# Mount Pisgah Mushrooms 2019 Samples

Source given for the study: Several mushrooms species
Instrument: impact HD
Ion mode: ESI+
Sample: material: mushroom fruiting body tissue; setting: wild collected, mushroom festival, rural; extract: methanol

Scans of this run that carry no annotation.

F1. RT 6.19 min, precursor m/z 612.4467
**up to 10%** 84.0138 / 86.0659 / 127.0330 / 135.0919 / 145.0452 / 237.2049 / 290.2361 / 315.1814 / 321.2531 / 333.2505 / 362.2579 / 381.2773 / 398.2804 / 594.4363 / 595.4393
**10 to 30%** 96.0153 / 320.2456 / 332.2474
**30 to 70%** 126.0290 / 380.2711
**over 70%** 144.0413

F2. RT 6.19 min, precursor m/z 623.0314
**up to 10%** 88.0827 / 289.9295 / 291.9259 / 331.9423 / 351.9499 / 393.9625 / 413.9688 / 415.9701 / 457.9765 / 541.0043
**10 to 30%** 455.9818 / 475.9899 / 477.9853 / 558.0133
**over 70%** 540.0038 / 623.0305

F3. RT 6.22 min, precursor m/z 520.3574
**up to 10%** 174.1267 / 184.0518 / 418.2920 / 436.3023 / 461.2832
**10 to 30%** 417.2895 / 434.2887 / 435.2984 / 520.3569
**over 70%** 433.2853

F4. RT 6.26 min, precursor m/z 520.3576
**up to 10%** 184.0528 / 337.2604 / 418.2990 / 436.3000 / 461.2776
**10 to 30%** 417.2902 / 434.2894 / 435.2959 / 520.3558
**over 70%** 433.2857

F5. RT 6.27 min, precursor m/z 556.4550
**up to 10%** 88.0828 / 124.0529 / 144.0783 / 177.0929 / 221.1183 / 223.0436 / 239.1333 / 299.0461 / 301.2024 / 355.0597 / 472.3572 / 498.3760 / 499.3784 / 539.4459 / 554.4650
**10 to 30%** 86.0649 / 89.0300 / 133.0607 / 237.1356 / 538.4437
**over 70%** 236.1328 / 556.4553

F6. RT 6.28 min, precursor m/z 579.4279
**up to 10%** 87.0157 / 88.0813 / 89.0296 / 105.0407 / 177.0918 / 199.1028 / 221.1204 / 236.1385 / 265.1487 / 357.3316 / 433.2901 / 476.3721 / 493.3773 / 519.3627 / 520.3631 / 576.4274 / 577.3727
**10 to 30%** 133.0605 / 475.3700 / 492.3726 / 498.3749
**over 70%** 491.3667

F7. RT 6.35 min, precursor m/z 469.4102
**up to 10%** 87.0699 / 88.0814 / 105.0426 / 121.0744 / 122.0695 / 204.1180 / 237.1359 / 249.0726 / 384.3205 / 385.3234 / 454.3484 / 467.3087
**30 to 70%** 236.1331
**over 70%** 86.0661

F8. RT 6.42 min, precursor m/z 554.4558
**up to 10%** 86.0654 / 133.0738 / 134.9797 / 191.1613 / 205.1789 / 220.0909 / 225.0374 / 236.1315 / 281.0347 / 325.2876 / 365.1065 / 372.3151 / 498.3793 / 551.3705 / 552.3556 / 552.4366 / 552.6326
**10 to 30%** 100.0835 / 551.6296
**over 70%** 554.4532

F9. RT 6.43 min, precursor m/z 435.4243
**up to 10%** 83.0461 / 87.0698 / 98.9563 / 105.0419 / 109.0733 / 135.0948 / 166.1439 / 172.9999 / 200.9558 / 220.0257 / 220.0825 / 263.2220 / 338.2606
**10 to 30%** 88.0827 / 154.9876 / 299.1880 / 337.2632
**over 70%** 86.0661

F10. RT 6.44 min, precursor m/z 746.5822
**up to 10%** 133.0757 / 147.0930 / 161.1085 / 184.0529 / 247.2261 / 518.4890 / 532.5010 / 550.5085 / 566.5098 / 711.5623
**10 to 30%** 260.2323 / 277.2485 / 294.2650 / 368.3074 / 531.4955 / 549.5050 / 710.5562
**30 to 70%** 259.2265 / 272.2430 / 530.4907 / 548.5010
**over 70%** 276.2542

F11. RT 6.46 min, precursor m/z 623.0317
**up to 10%** 269.9246 / 291.9249 / 331.9435 / 344.2311 / 351.9505 / 457.9779 / 478.9809 / 498.3714
**10 to 30%** 236.1310 / 393.9644 / 413.9692 / 415.9640 / 455.9814 / 475.9875 / 477.9849 / 541.0041
**30 to 70%** 362.2437 / 558.0148
**over 70%** 540.0032 / 623.0319

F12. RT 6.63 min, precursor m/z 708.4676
**up to 10%** 86.0651 / 88.0800 / 89.0283 / 144.0540 / 166.0665 / 177.0917 / 184.0519 / 255.1056 / 262.2375 / 271.1678 / 365.0972 / 532.4708 / 555.4065 / 622.0254 / 694.5306 / 705.5407 / 706.3862 / 706.4954
**10 to 30%** 133.0596 / 276.2537 / 514.4619
**over 70%** 708.4670

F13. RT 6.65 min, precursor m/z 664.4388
**up to 10%** 86.0665 / 89.0277 / 90.0342 / 133.0618 / 144.0519 / 166.0706 / 177.0903 / 188.0805 / 205.0468 / 205.1779 / 206.1765 / 220.1339 / 365.0930 / 479.2142 / 488.4448 / 520.3577 / 547.4705 / 548.4800 / 622.0193 / 661.4531 / 662.3254
**over 70%** 664.4390

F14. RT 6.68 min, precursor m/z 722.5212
**up to 10%** 120.9397 / 135.0929 / 262.2400 / 263.2204 / 276.2555 / 292.2141 / 458.3057 / 496.3206 / 542.4505 / 599.5002 / 600.5096 / 601.5068 / 621.4829 / 622.4867 / 623.4929 / 719.4615 / 720.4662 / 720.5341
**over 70%** 722.5201

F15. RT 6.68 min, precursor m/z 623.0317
**up to 10%** 331.9432 / 351.9500 / 415.9644 / 457.9801 / 541.0077
**10 to 30%** 393.9618 / 413.9697 / 455.9823 / 475.9866 / 558.0136 / 620.9110 / 621.4146
**30 to 70%** 477.9848 / 620.4122
**over 70%** 540.0023 / 623.0321

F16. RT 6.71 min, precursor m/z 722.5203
**up to 10%** 292.2109 / 496.3227 / 599.5010 / 621.4873 / 622.4882 / 720.5489
**over 70%** 722.5203

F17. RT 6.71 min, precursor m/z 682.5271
**up to 10%** 96.0524 / 108.0517 / 133.0755 / 147.0935 / 149.1076 / 260.2300 / 262.2376 / 264.2528 / 294.2653 / 310.2607 / 322.2655 / 340.2723 / 504.4715 / 505.4756 / 520.4664 / 682.5284
**10 to 30%** 244.2099 / 259.2274 / 277.2568 / 502.4600 / 503.4605
**over 70%** 276.2545

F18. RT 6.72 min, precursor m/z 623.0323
**up to 10%** 291.9246 / 331.9432 / 351.9467 / 353.9497 / 395.9575 / 413.9715 / 415.9651 / 457.9792 / 541.0059 / 559.0144
**10 to 30%** 393.9618 / 455.9842 / 475.9897 / 477.9843 / 558.0136
**over 70%** 540.0034 / 623.0327

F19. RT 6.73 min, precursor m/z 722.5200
**up to 10%** 109.0743 / 120.9389 / 175.1255 / 259.2282 / 263.2227 / 276.2546 / 292.2135 / 439.2183 / 447.2922 / 458.3033 / 505.3319 / 578.5222 / 600.5035 / 601.5098 / 623.4985 / 720.4629 / 720.5454
**10 to 30%** 599.5035 / 621.4866 / 622.4890 / 719.4632
**over 70%** 722.5204

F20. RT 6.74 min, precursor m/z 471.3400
**up to 10%** 116.0273 / 123.0911 / 132.9665 / 162.0876 / 205.0472 / 249.0496 / 263.0910 / 413.2597 / 454.3466
**10 to 30%** 86.0662 / 144.0773 / 237.1345 / 305.1220 / 362.1906 / 417.2473 / 471.3415
**30 to 70%** 361.1833
**over 70%** 236.1320

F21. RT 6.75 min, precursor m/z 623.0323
**up to 10%** 289.9312 / 290.9150 / 331.9402 / 351.9505 / 457.9808
**10 to 30%** 393.9610 / 413.9709 / 415.9651 / 455.9810 / 475.9862 / 541.0070 / 558.0170
**30 to 70%** 477.9840
**over 70%** 540.0036 / 623.0299

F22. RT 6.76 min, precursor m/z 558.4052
**up to 10%** 87.0698 / 88.0810 / 236.1330 / 305.1158 / 362.1876 / 365.0959 / 414.2900 / 418.2512 / 473.3113 / 474.3180
**10 to 30%** 361.1832 / 417.2455
**over 70%** 86.0658

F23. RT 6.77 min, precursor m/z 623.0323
**up to 10%** 247.9183 / 289.9301 / 331.9395 / 351.9516 / 415.9621 / 457.9788 / 478.9847
**10 to 30%** 393.9624 / 413.9675 / 455.9865 / 475.9874 / 541.0032 / 558.0125
**30 to 70%** 477.9846
**over 70%** 540.0027 / 623.0325

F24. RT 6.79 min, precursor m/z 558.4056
**up to 10%** 87.0687 / 88.0820 / 305.1154 / 362.1856 / 418.2543 / 473.3120
**10 to 30%** 361.1846 / 417.2471
**over 70%** 86.0660

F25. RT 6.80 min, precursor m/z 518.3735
**up to 10%** 174.1263 / 178.0229 / 249.0518 / 264.2507 / 337.2539 / 361.1245 / 365.0911 / 418.2523 / 461.2786 / 473.3132 / 515.4309 / 518.3698
**10 to 30%** 86.0670 / 104.0784 / 184.0534 / 305.1168 / 417.2514 / 417.2914 / 434.2947 / 435.2958
**30 to 70%** 361.1838
**over 70%** 433.2860

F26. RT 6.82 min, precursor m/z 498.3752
**up to 10%** 144.0773 / 237.1364 / 481.3691 / 482.3781
**10 to 30%** 480.3648
**over 70%** 236.1331 / 498.3752

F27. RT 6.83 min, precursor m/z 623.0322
**up to 10%** 269.9220 / 274.9159 / 290.9134 / 331.9424 / 333.9379 / 351.9509 / 395.9565 / 413.9672 / 457.9788 / 478.9772
**10 to 30%** 393.9641 / 415.9637 / 455.9846 / 475.9910 / 477.9838 / 541.0083 / 558.0154
**over 70%** 540.0032 / 623.0320

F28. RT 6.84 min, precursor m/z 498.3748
**up to 10%** 86.0651 / 144.0771 / 481.3635 / 482.3757 / 495.3382
**10 to 30%** 237.1368 / 480.3652
**30 to 70%** 498.3739
**over 70%** 236.1322

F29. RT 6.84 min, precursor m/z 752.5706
**up to 10%** 135.0913 / 233.2093 / 247.2264 / 260.2294 / 295.2664 / 296.2447 / 362.2974 / 374.2958 / 393.3128 / 556.5037 / 573.5043 / 735.5626 / 749.5372
**10 to 30%** 259.2267 / 277.2575 / 294.2661 / 392.3071 / 555.4951 / 572.5018 / 734.5591
**30 to 70%** 554.4905
**over 70%** 276.2544

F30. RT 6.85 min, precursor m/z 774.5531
**up to 10%** 496.3220
**over 70%** 774.5536

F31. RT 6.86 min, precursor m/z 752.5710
**up to 10%** 121.0746 / 135.0918 / 233.2095 / 247.2262 / 260.2301 / 278.2631 / 296.2455 / 374.2971 / 393.3099 / 556.5038 / 557.5094 / 573.5059 / 734.5587 / 735.5605
**10 to 30%** 259.2267 / 277.2576 / 294.2664 / 392.3079 / 554.4910 / 555.4944 / 572.5026
**over 70%** 276.2545

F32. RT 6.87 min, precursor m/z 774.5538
**up to 10%** 496.3197
**over 70%** 774.5533

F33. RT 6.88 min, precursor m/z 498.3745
**up to 10%** 86.0664 / 144.0783 / 238.1375 / 481.3683 / 482.3733
**10 to 30%** 237.1368 / 480.3633
**30 to 70%** 498.3747
**over 70%** 236.1326

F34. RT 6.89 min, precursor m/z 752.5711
**up to 10%** 135.0914 / 147.0925 / 184.0523 / 233.2092 / 247.2255 / 260.2318 / 295.2697 / 296.2440 / 374.2964 / 393.3112 / 556.5049 / 573.5055 / 734.5590 / 749.5397
**10 to 30%** 259.2274 / 277.2579 / 294.2665 / 392.3094 / 554.4897 / 555.4940 / 572.5037
**over 70%** 276.2548

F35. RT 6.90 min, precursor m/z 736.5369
**up to 10%** 496.3195
**over 70%** 736.5370

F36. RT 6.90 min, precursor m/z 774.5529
**up to 10%** 86.0656 / 88.0815 / 247.2254 / 260.2320 / 262.2396 / 277.2561 / 294.2652 / 498.3747 / 504.4807 / 518.4908 / 771.4912
**10 to 30%** 258.2274 / 259.2272 / 354.2927 / 517.4764 / 535.4869 / 696.5449 / 697.5443
**30 to 70%** 516.4750 / 534.4847
**over 70%** 276.2543 / 774.5546

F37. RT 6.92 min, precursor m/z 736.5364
**up to 10%** 496.3231
**over 70%** 736.5364

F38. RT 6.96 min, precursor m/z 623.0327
**up to 10%** 86.0670 / 269.9231 / 289.9313 / 290.9095 / 331.9436 / 351.9526 / 373.9537 / 395.9555 / 413.9698 / 457.9774 / 478.9807 / 541.0124
**10 to 30%** 393.9597 / 415.9635 / 455.9782 / 475.9868 / 558.0140
**30 to 70%** 477.9864
**over 70%** 540.0034 / 623.0330

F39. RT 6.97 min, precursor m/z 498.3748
**up to 10%** 86.0659 / 144.0765 / 238.1384 / 337.2625 / 393.2906 / 481.3661
**10 to 30%** 237.1363 / 480.3628
**30 to 70%** 498.3734
**over 70%** 236.1323

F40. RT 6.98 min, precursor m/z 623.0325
**up to 10%** 289.9315 / 331.9438 / 351.9508 / 414.9541 / 415.9654 / 541.0042
**10 to 30%** 393.9611 / 413.9715 / 455.9833 / 475.9871 / 558.0123
**30 to 70%** 477.9852
**over 70%** 540.0037 / 623.0311

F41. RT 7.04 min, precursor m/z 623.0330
**up to 10%** 86.0660 / 247.9163 / 289.9332 / 290.9134 / 291.9305 / 331.9417 / 351.9493 / 394.9649 / 457.9767 / 541.0110
**10 to 30%** 393.9633 / 413.9713 / 415.9684 / 455.9805 / 475.9875 / 477.9839 / 558.0152
**over 70%** 540.0042 / 623.0309

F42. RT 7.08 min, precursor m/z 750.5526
**up to 10%** 496.3223
**over 70%** 750.5519

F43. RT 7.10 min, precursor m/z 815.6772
**up to 10%** 247.2233 / 310.2616 / 369.3094 / 712.5605 / 752.5594 / 772.5326
**10 to 30%** 86.0658 / 259.2252 / 272.2455 / 277.2566 / 294.2667 / 368.3066 / 531.4932 / 532.5017 / 549.5033 / 711.5604 / 751.5547
**30 to 70%** 530.4907 / 548.5016 / 710.5578
**over 70%** 276.2536 / 750.5531

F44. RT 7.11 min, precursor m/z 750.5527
**up to 10%** 496.3209
**over 70%** 750.5524

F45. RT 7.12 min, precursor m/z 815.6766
**up to 10%** 260.2297 / 294.2657 / 310.2633 / 369.3084 / 518.4908 / 712.5652 / 752.5559
**10 to 30%** 86.0655 / 259.2260 / 272.2448 / 277.2573 / 368.3097 / 531.4936 / 532.5054 / 549.5053 / 711.5637 / 751.5558
**30 to 70%** 530.4899 / 548.5024 / 710.5576
**over 70%** 276.2545 / 750.5514

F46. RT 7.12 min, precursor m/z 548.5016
**up to 10%** 81.0386 / 97.0543 / 108.0519 / 121.0725 / 122.0747 / 123.0523 / 133.0763 / 175.1241 / 179.1600 / 259.2261 / 264.2587 / 272.2440 / 278.2617 / 338.2973 / 350.2993 / 379.2196 / 530.4915 / 545.3852
**10 to 30%** 86.0658 / 277.2588 / 294.2669
**over 70%** 276.2544

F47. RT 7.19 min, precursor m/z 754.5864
**up to 10%** 96.0524 / 108.0536 / 253.2359 / 364.3116 / 558.5204 / 575.5215 / 599.5031 / 736.5677 / 737.5692 / 750.5639
**10 to 30%** 184.0526 / 259.2275 / 277.2556 / 294.2654 / 298.2607 / 394.3240 / 556.5068 / 557.5109 / 574.5173 / 752.5599
**30 to 70%** 751.5571
**over 70%** 276.2543

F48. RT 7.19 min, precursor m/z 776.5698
**up to 10%** 86.0657 / 184.0499 / 205.0496 / 206.1729 / 220.0848 / 236.1434 / 276.2605 / 346.2657 / 365.0959 / 496.3237 / 496.3570 / 497.3550 / 498.3777 / 595.4760 / 719.4562 / 721.5369 / 759.6017 / 760.6007 / 774.5797 / 775.0098
**10 to 30%** 758.5975
**over 70%** 776.5686

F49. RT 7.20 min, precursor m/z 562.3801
**up to 10%** 87.0650 / 88.0836 / 105.0429 / 124.0128 / 176.0414 / 205.0447 / 245.2146 / 283.2666 / 309.3224 / 311.3094 / 365.0968 / 559.3749 / 559.4282
**10 to 30%** 299.2931 / 327.3215 / 560.4615 / 560.5215
**30 to 70%** 282.2673 / 310.2974 / 559.5142
**over 70%** 86.0661

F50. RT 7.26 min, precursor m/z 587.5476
**up to 10%** 86.0645 / 122.0701 / 160.0084 / 162.0258 / 178.0287 / 191.0249 / 205.0481 / 206.0205 / 236.1356 / 258.1231 / 365.0965 / 584.4909
**10 to 30%** 585.4517
**over 70%** 587.5471

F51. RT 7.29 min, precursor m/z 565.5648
**up to 10%** 87.0688 / 88.0830 / 95.0540 / 132.0804 / 162.0279 / 205.0476 / 277.2584 / 284.2787 / 300.2973 / 328.3315 / 365.0957 / 565.5648
**10 to 30%** 86.0667 / 276.2540 / 281.2803 / 283.2692 / 299.2927 / 309.3116 / 311.3023 / 327.3262
**over 70%** 282.2655 / 310.2984

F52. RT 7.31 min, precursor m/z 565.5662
**up to 10%** 87.0715 / 88.0810 / 191.0176 / 200.9514 / 205.0471 / 276.2550 / 284.2755 / 300.2943 / 312.3063 / 365.0935 / 563.3661 / 565.5640
**10 to 30%** 86.0669 / 281.2806 / 283.2689 / 299.2916 / 309.3131 / 311.3007 / 328.3286
**30 to 70%** 327.3264
**over 70%** 282.2658 / 310.2988

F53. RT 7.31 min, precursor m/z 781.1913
**up to 10%** 176.0485 / 190.8798 / 205.0500 / 207.9787 / 236.1290 / 357.0548 / 361.0237 / 366.1042 / 497.3630 / 498.3687 / 600.5040 / 721.4739 / 722.5648 / 778.5709 / 779.5046
**10 to 30%** 365.0935 / 599.5031 / 760.5999 / 777.6080
**30 to 70%** 759.6015 / 781.1895
**over 70%** 184.0522

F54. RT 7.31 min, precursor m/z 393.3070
**up to 10%** 86.0667 / 97.0378 / 123.0889 / 154.9457 / 155.0611 / 157.0790 / 171.0963 / 183.0975 / 223.1259 / 224.1370 / 225.1458 / 226.1530 / 227.1175 / 228.1289 / 241.1392 / 265.1776 / 267.1594 / 335.2583
**10 to 30%** 253.1423 / 269.1693
**30 to 70%** 393.3066
**over 70%** 268.1665

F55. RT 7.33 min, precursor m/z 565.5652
**up to 10%** 191.0186 / 300.2984 / 312.3089 / 328.3282 / 365.0942 / 563.3761 / 565.5622
**10 to 30%** 86.0655 / 281.2820 / 283.2699 / 309.3133 / 311.3006 / 327.3258
**30 to 70%** 299.2925
**over 70%** 282.2661 / 310.2986

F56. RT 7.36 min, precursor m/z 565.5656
**up to 10%** 86.0648 / 284.2775 / 300.2953 / 312.3029 / 328.3315 / 365.0934 / 565.5643
**10 to 30%** 281.2815 / 283.2690 / 299.2927 / 309.3146 / 311.3011 / 327.3249
**over 70%** 282.2659 / 310.2990

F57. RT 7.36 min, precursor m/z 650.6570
**up to 10%** 87.0697 / 88.0820 / 105.0434 / 123.0749 / 205.0483 / 252.0626 / 283.2673 / 300.3026 / 311.3009 / 328.3320 / 365.0934 / 567.5771 / 647.4859
**10 to 30%** 281.2841 / 299.2932 / 309.3145 / 327.3276 / 566.5642
**30 to 70%** 282.2654 / 310.2977 / 565.5620
**over 70%** 86.0660

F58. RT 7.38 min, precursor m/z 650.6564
**up to 10%** 88.0836 / 138.0370 / 184.8659 / 191.0247 / 205.0455 / 300.2922 / 311.3010 / 365.0970 / 647.4487
**10 to 30%** 87.0682 / 281.2813 / 283.2708 / 309.3138 / 327.3242 / 328.3303 / 566.5712
**30 to 70%** 282.2645 / 299.2933 / 310.2970 / 565.5662
**over 70%** 86.0661

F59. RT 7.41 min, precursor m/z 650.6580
**up to 10%** 162.0280 / 176.0095 / 178.0259 / 191.0241 / 192.9907 / 244.0614 / 283.2685 / 300.2912 / 311.3010 / 328.3296 / 365.0915
**10 to 30%** 87.0683 / 205.0471 / 281.2814 / 299.2930 / 309.3216 / 327.3280 / 566.5736
**30 to 70%** 282.2661 / 310.2989 / 565.5690
**over 70%** 86.0659

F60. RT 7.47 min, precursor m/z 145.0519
**up to 10%** 80.9074 / 95.0197 / 103.9272 / 105.0151 / 143.0463
**10 to 30%** 62.8968 / 129.0210 / 131.9367
**30 to 70%** 145.0517
**over 70%** 128.0233

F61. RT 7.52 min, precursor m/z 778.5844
**up to 10%** 86.0641 / 365.0908 / 366.1058 / 496.3683 / 498.3801 / 527.2599 / 647.4286 / 720.4761 / 758.5955 / 759.6009 / 775.5155 / 776.5234 / 776.5749
**10 to 30%** 184.0524
**over 70%** 778.5858

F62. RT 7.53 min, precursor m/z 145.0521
**up to 10%** 62.8964 / 64.8944 / 77.0075 / 84.0156 / 115.0290 / 117.0460 / 121.9395 / 123.9393 / 131.9379
**10 to 30%** 129.0212
**30 to 70%** 145.0522
**over 70%** 128.0237

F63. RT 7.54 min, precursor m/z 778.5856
**up to 10%** 86.0666 / 184.0526 / 205.0495 / 496.3197 / 758.5981 / 759.6010
**over 70%** 778.5849
